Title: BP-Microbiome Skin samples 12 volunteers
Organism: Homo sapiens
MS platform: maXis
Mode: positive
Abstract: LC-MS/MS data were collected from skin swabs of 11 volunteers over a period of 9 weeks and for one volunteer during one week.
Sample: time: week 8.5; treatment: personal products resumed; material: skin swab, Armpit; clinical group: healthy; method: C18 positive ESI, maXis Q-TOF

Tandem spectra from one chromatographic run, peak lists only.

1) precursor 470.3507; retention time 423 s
High (above 33% of base peak): 89.059 / 95.085 / 133.086 / 232.126 / 333.184 / 362.221 / 461.840 / 462.320 / 464.307 / 470.354

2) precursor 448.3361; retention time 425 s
High (above 33% of base peak): 178.113 / 208.140 / 221.133 / 265.151 / 340.208 / 345.752 / 349.221 / 351.185 / 373.053 / 439.814

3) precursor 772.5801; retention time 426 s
High (above 33% of base peak): 157.121 / 157.982 / 265.171 / 371.223 / 459.049 / 772.575
Mid (8-33%): 97.126 / 231.155 / 495.366 / 751.402

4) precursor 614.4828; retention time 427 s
High (above 33% of base peak): 141.057 / 177.109 / 251.162 / 304.902 / 541.368 / 545.219 / 556.754 / 598.470 / 614.476
Mid (8-33%): 257.142

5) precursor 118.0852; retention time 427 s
High (above 33% of base peak): 118.084
Low (below 8%): 85.883

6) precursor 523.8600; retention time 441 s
High (above 33% of base peak): 89.058 / 113.130 / 133.083 / 180.113 / 199.127 / 221.137 / 512.870 / 515.345 / 515.847 / 523.860

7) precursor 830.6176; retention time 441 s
High (above 33% of base peak): 93.974 / 135.004 / 157.118 / 226.955 / 830.625
Mid (8-33%): 115.109 / 233.180 / 301.210 / 575.694 / 721.664

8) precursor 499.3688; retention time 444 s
High (above 33% of base peak): 102.068 / 133.082 / 155.094 / 158.964 / 162.088 / 223.030 / 226.949 / 270.843 / 480.397 / 483.863

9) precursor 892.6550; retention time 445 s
High (above 33% of base peak): 133.084 / 892.655
Mid (8-33%): 113.066 / 125.129 / 133.105 / 175.098 / 177.110 / 285.281 / 383.270 / 875.633

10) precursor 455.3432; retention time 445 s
High (above 33% of base peak): 89.060 / 127.152 / 133.083 / 177.108 / 188.095 / 243.124 / 289.153 / 351.197 / 446.973 / 447.831

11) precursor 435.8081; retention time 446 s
High (above 33% of base peak): 127.145 / 133.085 / 142.948 / 166.084 / 177.111 / 199.128 / 210.116 / 296.183 / 319.195 / 425.803

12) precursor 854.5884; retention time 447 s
High (above 33% of base peak): 854.579
Mid (8-33%): 177.103 / 473.338 / 489.112 / 513.340 / 568.354 / 655.388 / 738.499 / 830.101 / 850.650

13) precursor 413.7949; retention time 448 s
High (above 33% of base peak): 80.946 / 82.946 / 89.058 / 132.082 / 166.089 / 210.115 / 304.687 / 307.173 / 311.297 / 403.309

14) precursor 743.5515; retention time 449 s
High (above 33% of base peak): 89.058 / 133.085 / 175.126 / 177.113 / 221.138 / 265.164 / 272.190 / 298.745 / 338.856 / 743.559

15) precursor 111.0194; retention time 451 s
High (above 33% of base peak): 90.522 / 99.513 / 99.527 / 108.017 / 108.534

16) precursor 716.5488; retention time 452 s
High (above 33% of base peak): 716.542
Mid (8-33%): 89.054 / 89.069 / 133.084 / 155.185 / 173.152 / 177.108 / 184.889 / 188.100 / 655.362

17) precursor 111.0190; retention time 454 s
High (above 33% of base peak): 98.931 / 99.016 / 107.015 / 109.019

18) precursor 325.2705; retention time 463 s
High (above 33% of base peak): 114.100 / 120.986 / 154.120 / 255.002 / 306.919 / 325.268
Mid (8-33%): 184.100 / 256.955 / 297.886 / 322.274

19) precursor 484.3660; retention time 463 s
High (above 33% of base peak): 89.062 / 133.089 / 177.111 / 181.949 / 199.123 / 266.166 / 373.215 / 375.210 / 478.333 / 478.838

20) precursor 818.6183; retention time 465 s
High (above 33% of base peak): 818.620
Mid (8-33%): 89.058 / 99.119 / 121.093 / 127.145 / 177.113 / 221.149 / 518.750 / 731.074 / 801.590

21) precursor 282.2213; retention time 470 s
High (above 33% of base peak): 282.219
Mid (8-33%): 80.959 / 82.946 / 160.132 / 166.094 / 170.097 / 202.894 / 240.904 / 245.019 / 253.911

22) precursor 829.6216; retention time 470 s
High (above 33% of base peak): 115.112 / 117.090 / 173.153 / 231.196 / 289.239 / 829.627
Mid (8-33%): 174.158 / 175.131 / 291.215 / 405.326

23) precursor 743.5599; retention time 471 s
High (above 33% of base peak): 115.108 / 117.088 / 164.928 / 173.150 / 231.191 / 233.193 / 243.167 / 269.718 / 385.804 / 506.320

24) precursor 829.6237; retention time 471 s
High (above 33% of base peak): 115.111 / 173.153 / 231.195
Mid (8-33%): 101.094 / 117.089 / 159.139 / 175.130 / 232.198 / 289.234 / 829.622

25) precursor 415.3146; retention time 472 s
High (above 33% of base peak): 115.110 / 117.015 / 117.092 / 176.138 / 248.927 / 291.217 / 295.106 / 301.137 / 393.212 / 413.307

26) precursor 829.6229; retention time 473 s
High (above 33% of base peak): 115.111 / 173.153
Mid (8-33%): 117.091 / 174.157 / 231.194 / 289.235 / 347.276 / 829.625
Low (below 8%): 175.131 / 249.204

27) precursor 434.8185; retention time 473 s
High (above 33% of base peak): 81.030 / 115.110 / 117.090 / 173.153 / 185.133 / 214.153 / 395.226
Mid (8-33%): 126.020 / 158.993 / 232.177

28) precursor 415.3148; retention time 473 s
High (above 33% of base peak): 115.110 / 117.090 / 137.107 / 173.154 / 175.132 / 408.246 / 413.289 / 413.340
Mid (8-33%): 160.989 / 291.213

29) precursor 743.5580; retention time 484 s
High (above 33% of base peak): 115.111 / 173.153 / 243.173
Mid (8-33%): 101.095 / 159.143 / 174.159 / 175.129 / 232.200 / 233.171 / 298.749

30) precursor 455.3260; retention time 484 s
High (above 33% of base peak): 81.031 / 115.110 / 117.090 / 173.154 / 175.131 / 231.196
Mid (8-33%): 115.074 / 185.131 / 232.201 / 233.174

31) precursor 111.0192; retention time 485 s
High (above 33% of base peak): 97.506 / 98.006 / 99.509 / 100.509 / 108.523 / 109.514
Mid (8-33%): 109.200

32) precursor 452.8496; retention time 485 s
High (above 33% of base peak): 115.111 / 117.091 / 173.153 / 175.132
Mid (8-33%): 116.114 / 185.133 / 203.161 / 231.194 / 233.170 / 243.173

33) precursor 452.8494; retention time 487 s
High (above 33% of base peak): 115.111 / 117.091 / 173.153 / 175.132 / 231.194
Mid (8-33%): 174.154 / 185.132 / 233.172 / 291.213 / 349.252

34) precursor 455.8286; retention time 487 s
High (above 33% of base peak): 115.111 / 117.089 / 173.153 / 185.133 / 214.155
Mid (8-33%): 81.033 / 101.095 / 175.133 / 231.196 / 233.178

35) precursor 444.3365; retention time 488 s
High (above 33% of base peak): 115.111 / 117.090 / 173.153 / 175.132 / 233.176
Mid (8-33%): 137.109 / 166.128 / 176.138 / 373.322 / 442.321

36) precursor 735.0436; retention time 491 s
High (above 33% of base peak): 115.110 / 173.154
Mid (8-33%): 117.093 / 140.937 / 220.931 / 231.197 / 233.171 / 466.843 / 654.757 / 733.537

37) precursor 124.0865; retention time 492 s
High (above 33% of base peak): 124.086
Mid (8-33%): 107.072

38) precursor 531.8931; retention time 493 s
High (above 33% of base peak): 81.028 / 166.120 / 169.105 / 206.140 / 235.158 / 241.169 / 271.187 / 293.194 / 455.361 / 516.371

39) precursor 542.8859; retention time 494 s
High (above 33% of base peak): 81.034 / 117.091 / 157.122 / 177.140 / 215.167 / 233.185 / 235.160 / 284.695 / 293.197 / 386.785

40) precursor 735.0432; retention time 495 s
High (above 33% of base peak): 115.073 / 115.112 / 162.907 / 173.153 / 175.169 / 176.136 / 231.188 / 233.174 / 307.256 / 697.587

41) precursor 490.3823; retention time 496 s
High (above 33% of base peak): 115.110 / 117.091 / 173.158 / 175.131 / 185.135 / 214.156 / 231.193 / 241.197 / 272.196
Mid (8-33%): 233.173

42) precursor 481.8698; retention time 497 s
High (above 33% of base peak): 115.112 / 117.090 / 173.153 / 463.395
Mid (8-33%): 81.033 / 133.084 / 175.133 / 231.195 / 233.176 / 464.400

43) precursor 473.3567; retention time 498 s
High (above 33% of base peak): 115.110 / 117.091 / 173.153 / 175.131 / 233.176 / 234.180
Mid (8-33%): 140.068 / 166.125 / 358.262 / 455.292

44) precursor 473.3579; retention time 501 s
High (above 33% of base peak): 115.112 / 117.090 / 173.153 / 175.132 / 233.172
Mid (8-33%): 115.074 / 116.115 / 174.159 / 176.133 / 291.225

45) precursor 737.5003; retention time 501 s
High (above 33% of base peak): 115.107 / 117.091 / 173.152 / 175.135 / 231.186 / 232.190 / 253.195 / 542.271
Mid (8-33%): 267.107 / 379.958

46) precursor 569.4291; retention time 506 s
High (above 33% of base peak): 99.077 / 117.089 / 157.121 / 177.116 / 206.135 / 214.152 / 215.163 / 320.859 / 505.868 / 563.402

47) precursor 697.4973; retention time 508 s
High (above 33% of base peak): 108.087 / 117.089 / 139.922 / 233.179 / 251.188 / 273.186 / 302.209 / 389.249 / 679.453 / 695.531

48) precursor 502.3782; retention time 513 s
High (above 33% of base peak): 117.091 / 175.132
Mid (8-33%): 101.095 / 115.074 / 115.111 / 173.153 / 176.135 / 233.175
Low (below 8%): 116.115 / 137.105

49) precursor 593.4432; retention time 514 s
High (above 33% of base peak): 87.042 / 99.113 / 133.087 / 188.111 / 259.053 / 524.366 / 570.038 / 576.898 / 584.935 / 593.440

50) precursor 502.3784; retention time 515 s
High (above 33% of base peak): 115.111 / 117.091 / 173.151 / 175.132 / 233.175
Mid (8-33%): 101.097 / 115.073 / 118.092 / 174.143 / 291.213

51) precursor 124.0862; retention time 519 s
High (above 33% of base peak): 124.086
Mid (8-33%): 123.063 / 123.094 / 124.108
Low (below 8%): 123.947 / 124.148

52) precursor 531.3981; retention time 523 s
High (above 33% of base peak): 115.111 / 117.090 / 173.153 / 175.132
Mid (8-33%): 115.076 / 118.094 / 135.100 / 233.174 / 291.223 / 349.260

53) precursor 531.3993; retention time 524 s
High (above 33% of base peak): 115.111 / 117.090 / 173.153 / 175.131 / 233.173
Mid (8-33%): 135.098 / 157.118 / 174.155 / 231.194 / 291.215

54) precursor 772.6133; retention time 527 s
High (above 33% of base peak): 772.616
Mid (8-33%): 115.112 / 117.091 / 133.084 / 155.176 / 159.136 / 177.113 / 261.207 / 269.715 / 272.193

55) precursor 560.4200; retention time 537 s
High (above 33% of base peak): 115.112 / 117.090 / 173.154 / 175.133
Mid (8-33%): 99.079 / 101.093 / 115.075 / 233.174 / 234.181
Low (below 8%): 176.135

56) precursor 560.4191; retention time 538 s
High (above 33% of base peak): 115.111 / 117.090 / 173.152 / 175.132 / 233.172
Mid (8-33%): 174.145 / 176.133 / 232.180 / 291.218 / 349.254

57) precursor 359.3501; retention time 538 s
High (above 33% of base peak): 107.070
Mid (8-33%): 135.975 / 185.887 / 190.900 / 208.915 / 209.226 / 290.839 / 294.785 / 312.749 / 359.350

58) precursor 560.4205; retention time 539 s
High (above 33% of base peak): 115.112 / 117.090 / 173.153 / 175.132
Mid (8-33%): 115.076 / 118.093 / 173.119 / 174.156 / 233.173 / 425.306

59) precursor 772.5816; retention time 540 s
High (above 33% of base peak): 115.112 / 173.152
Mid (8-33%): 116.119 / 117.090 / 231.194 / 241.196 / 243.171 / 272.199 / 298.736 / 582.402

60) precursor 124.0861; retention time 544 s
High (above 33% of base peak): 124.086
Mid (8-33%): 123.089 / 124.036
Low (below 8%): 123.965

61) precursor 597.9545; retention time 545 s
High (above 33% of base peak): 81.030 / 115.111 / 117.090 / 159.136 / 173.152 / 175.133 / 214.153 / 233.177 / 243.176
Mid (8-33%): 289.233

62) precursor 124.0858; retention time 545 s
High (above 33% of base peak): 124.087
Mid (8-33%): 96.030

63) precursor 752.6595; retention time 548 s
High (above 33% of base peak): 97.101 / 155.179 / 233.182 / 611.419 / 611.915 / 735.627 / 750.011 / 752.662
Mid (8-33%): 117.091 / 311.333

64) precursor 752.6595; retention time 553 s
High (above 33% of base peak): 752.659
Mid (8-33%): 112.117 / 117.089 / 141.163 / 167.180 / 175.133 / 247.825 / 283.263 / 369.370 / 735.635

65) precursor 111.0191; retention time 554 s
High (above 33% of base peak): 88.003 / 97.006 / 100.011

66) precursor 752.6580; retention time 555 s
High (above 33% of base peak): 127.146 / 311.328 / 752.659
Mid (8-33%): 117.091 / 139.151 / 269.249 / 284.268 / 651.932 / 713.374 / 749.564

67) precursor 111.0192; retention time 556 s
High (above 33% of base peak): 92.946 / 98.006 / 98.959 / 100.014 / 101.006 / 106.011
Mid (8-33%): 100.888

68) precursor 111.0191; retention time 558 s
High (above 33% of base peak): 107.009 / 111.019

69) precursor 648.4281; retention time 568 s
High (above 33% of base peak): 648.431
Mid (8-33%): 173.155 / 233.171 / 280.185 / 308.893 / 347.127 / 448.311 / 550.878 / 645.946 / 646.437

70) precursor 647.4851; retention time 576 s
High (above 33% of base peak): 115.073 / 115.112 / 117.090 / 173.156 / 175.132 / 233.174
Mid (8-33%): 231.196 / 234.176 / 291.219 / 349.255

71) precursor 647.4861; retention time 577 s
High (above 33% of base peak): 115.111 / 117.091 / 173.153 / 175.132 / 233.174
Mid (8-33%): 101.094 / 159.147 / 176.134 / 231.197 / 291.215

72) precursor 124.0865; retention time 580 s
High (above 33% of base peak): 124.086
Mid (8-33%): 123.092 / 124.038

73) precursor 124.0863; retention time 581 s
High (above 33% of base peak): 124.087
Mid (8-33%): 83.064

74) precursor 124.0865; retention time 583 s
High (above 33% of base peak): 124.087
Mid (8-33%): 123.094
Low (below 8%): 123.881 / 123.987 / 124.038 / 124.133

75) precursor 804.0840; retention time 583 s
High (above 33% of base peak): 115.114 / 116.116 / 159.134 / 173.154 / 174.157 / 233.174 / 243.172 / 301.219 / 313.207 / 359.275

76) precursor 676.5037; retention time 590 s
High (above 33% of base peak): 115.113 / 117.088 / 173.152 / 174.152 / 175.132 / 231.193 / 291.219
Mid (8-33%): 185.135 / 191.158 / 407.303

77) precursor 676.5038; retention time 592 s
High (above 33% of base peak): 101.094 / 115.112 / 117.090 / 173.153 / 175.132 / 231.192 / 233.174
Mid (8-33%): 115.078 / 261.198 / 657.470

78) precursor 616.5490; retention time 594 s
High (above 33% of base peak): 158.963 / 307.265 / 478.746 / 591.065
Mid (8-33%): 90.975 / 123.136 / 151.107 / 226.952 / 319.298 / 549.196

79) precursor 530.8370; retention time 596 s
High (above 33% of base peak): 158.962 / 226.951
Mid (8-33%): 191.907 / 226.874 / 257.003 / 326.902 / 362.931 / 392.957 / 395.016 / 398.922

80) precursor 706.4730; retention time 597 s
High (above 33% of base peak): 226.952 / 704.495 / 704.953 / 706.473
Mid (8-33%): 249.041 / 289.246 / 298.745 / 309.203 / 695.507 / 704.534

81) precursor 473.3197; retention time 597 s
High (above 33% of base peak): 81.031 / 140.065 / 173.153 / 191.117 / 247.162 / 254.139 / 289.696 / 307.138 / 471.316 / 471.650

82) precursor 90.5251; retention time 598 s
High (above 33% of base peak): 79.016 / 88.023
Mid (8-33%): 80.017
Low (below 8%): 87.946 / 87.988

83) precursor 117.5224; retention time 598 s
High (above 33% of base peak): 76.932 / 92.948 / 95.031 / 96.051 / 100.025 / 114.958 / 114.981
Mid (8-33%): 94.944 / 101.022

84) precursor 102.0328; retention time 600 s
High (above 33% of base peak): 79.017 / 88.023 / 97.029
Low (below 8%): 91.027 / 98.010 / 100.036

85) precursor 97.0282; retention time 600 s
High (above 33% of base peak): 86.006 / 87.002 / 88.002 / 88.998 / 95.014
Low (below 8%): 83.051

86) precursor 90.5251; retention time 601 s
High (above 33% of base peak): 79.018 / 87.002 / 88.022
Mid (8-33%): 79.097 / 80.014 / 81.043 / 89.023
Low (below 8%): 88.082
